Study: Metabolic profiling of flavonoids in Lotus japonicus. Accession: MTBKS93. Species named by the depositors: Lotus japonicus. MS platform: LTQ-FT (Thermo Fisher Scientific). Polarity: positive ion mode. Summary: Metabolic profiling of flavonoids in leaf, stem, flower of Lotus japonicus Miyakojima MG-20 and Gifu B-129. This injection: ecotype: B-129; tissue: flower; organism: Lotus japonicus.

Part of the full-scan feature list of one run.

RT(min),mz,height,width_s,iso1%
50.25,711.5667,4.2e4,6,-
50.25,617.4638,4.1e4,11,-
50.25,471.3684,4.0e4,9,-
50.25,573.4378,4.0e4,7,-
50.25,559.4218,3.8e4,7,36
50.25,733.5485,3.8e4,15,-
50.25,311.9963,3.8e4,6,-
50.25,689.5227,3.6e4,15,-
50.25,703.5378,3.6e4,6,-
50.25,653.5248,3.3e4,6,-
50.25,507.4284,3.2e4,15,-
50.25,279.1563,3.2e4,13,-
50.25,298.0703,3.1e4,7,-
50.25,609.4981,3.1e4,7,-
50.25,595.4818,2.8e4,16,-
50.25,449.3864,2.7e4,8,-
50.25,424.1835,2.7e4,5,-
50.25,540.6161,2.7e4,6,-
50.25,321.1674,2.5e4,8,-
50.25,603.4283,2.5e4,5,-
50.25,681.5558,2.4e4,6,-
50.25,747.5647,2.4e4,6,-
50.25,749.5240,2.3e4,14,-
50.25,667.5401,2.3e4,11,-
50.26,1101.7042,1.0e5,11,60
50.26,565.4709,5.4e4,11,-
50.26,551.4554,3.1e4,14,-
50.36,334.1882,6.3e4,13,-
50.36,308.0024,2.7e4,6,-
50.70,260.1137,5.5e4,21,11
50.96,376.0387,2.8e4,4,-
50.96,309.9986,2.3e4,15,-
51.03,376.0411,8.7e4,13,15
51.03,540.6190,2.8e4,7,81
51.03,311.9967,2.4e4,12,-
51.05,817.0006,3.4e4,4,24
51.05,815.0044,3.0e4,9,24
51.11,816.9892,7.2e4,6,-
51.13,478.9937,7.9e4,9,-
51.13,482.9890,6.5e4,9,10
